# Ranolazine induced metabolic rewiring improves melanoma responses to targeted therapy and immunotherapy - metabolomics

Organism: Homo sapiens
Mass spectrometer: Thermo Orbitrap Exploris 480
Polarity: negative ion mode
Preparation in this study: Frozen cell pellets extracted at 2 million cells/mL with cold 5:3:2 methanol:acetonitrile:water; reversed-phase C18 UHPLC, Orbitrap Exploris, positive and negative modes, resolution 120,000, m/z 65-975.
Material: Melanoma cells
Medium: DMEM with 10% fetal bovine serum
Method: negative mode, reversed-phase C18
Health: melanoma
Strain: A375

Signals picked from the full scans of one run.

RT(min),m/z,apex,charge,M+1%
0.72,508.985,3.6e5,-,-
0.72,796.957,3.3e5,-,-
0.72,456.972,3.2e5,-,-
0.72,124.002,2.8e5,-,-
0.72,442.001,2.5e5,-,-
0.72,375.015,2.4e5,-,-
0.72,232.059,2.0e5,-,-
0.72,717.999,1.8e5,-,-
0.72,838.981,1.7e5,-,-
0.72,732.015,1.7e5,-,-
0.72,673.995,1.6e5,-,-
0.72,322.001,1.1e5,-,-
0.72,426.022,1.1e5,-,-
0.73,426.982,4.3e5,-,-
0.73,792.971,2.6e5,-,-
0.73,225.024,2.4e5,-,-
0.73,956.975,1.5e5,-,-
0.73,866.032,1.4e5,-,-
0.73,410.081,1.3e5,-,-
0.73,673.028,1.2e5,-,-
0.73,500.936,1.1e5,-,-
0.73,888.990,4.7e5,-,-
0.73,970.993,2.8e5,-,-
0.73,732.971,1.6e5,-,-
0.73,880.048,1.4e5,-,-
0.73,568.965,1.1e5,-,-
0.73,76.256,7.3e4,-,-
0.74,86.025,2.6e5,-,-
0.74,616.974,1.9e5,-,-
0.74,720.011,1.6e5,-,-
0.74,754.005,1.4e5,-,-
0.74,795.006,1.4e5,-,-
0.74,127.040,1.3e5,-,-
0.74,165.075,1.2e5,-,-
0.74,713.004,1.2e5,-,-
0.74,903.006,5.4e5,-,-
0.74,710.969,2.7e5,-,-
0.74,618.936,2.3e5,-,-
0.74,847.989,2.0e5,-,-
0.74,904.964,2.0e5,-,-
0.74,127.004,1.9e5,-,-
0.74,807.991,1.8e5,-,-
0.74,719.970,1.7e5,-,-
0.74,685.976,1.3e5,-,-
0.74,810.002,1.0e5,-,-
0.75,550.948,2.8e5,-,-
0.75,836.976,2.6e5,-,-
0.75,750.980,2.3e5,-,-
0.75,582.980,2.3e5,-,-
0.75,746.986,2.0e5,-,-
0.75,761.013,1.7e5,-,-
0.75,637.966,1.7e5,-,-
0.75,818.968,1.7e5,-,-
0.75,821.983,1.4e5,-,-
0.75,691.492,1.3e5,-,-
0.75,802.014,1.3e5,-,-
0.75,730.930,1.1e5,-,-
0.75,128.035,9.8e4,-,-
0.75,672.971,4.3e5,-,-
0.75,577.010,4.1e5,-,-
0.75,635.995,2.1e5,-,-
0.75,113.993,2.1e5,-,-
0.75,860.995,1.8e5,-,-
0.75,623.982,1.7e5,-,-
0.75,799.974,1.4e5,-,-
0.75,156.991,6.8e5,-,-
0.75,806.987,6.6e5,-,-
0.75,398.987,4.2e5,-,-
0.75,736.966,1.6e5,-,-
0.76,230.047,3.5e5,-,-
0.76,743.972,3.2e5,-,-
0.76,697.997,2.9e5,2,44
0.76,553.012,2.4e5,-,-
0.76,143.108,2.4e5,-,-
0.76,813.995,2.2e5,-,-
0.76,698.977,2.2e5,-,-
0.76,594.989,2.1e5,-,-
0.76,846.979,1.9e5,-,-
0.76,649.029,1.6e5,-,-
0.76,832.984,1.6e5,-,-
0.76,567.028,1.4e5,-,-
0.76,662.949,1.1e5,-,-
0.76,635.013,1.1e5,-,-
0.76,608.946,1.0e5,-,-
0.76,575.997,3.9e5,-,-
0.76,658.955,3.7e5,-,-
0.76,632.951,3.3e5,-,-
0.76,754.974,3.0e5,-,-
0.76,480.990,2.6e5,-,-
0.76,740.958,2.4e5,-,-
0.76,874.974,2.2e5,-,-
0.76,777.966,2.1e5,-,-
0.76,213.094,1.8e5,-,-
0.76,822.961,1.8e5,-,-
0.76,650.968,1.7e5,-,-
0.76,898.934,1.7e5,-,-
0.76,751.960,1.7e5,-,-
0.76,182.013,1.7e5,-,-
0.76,966.959,1.6e5,-,-
0.76,919.959,1.3e5,-,-
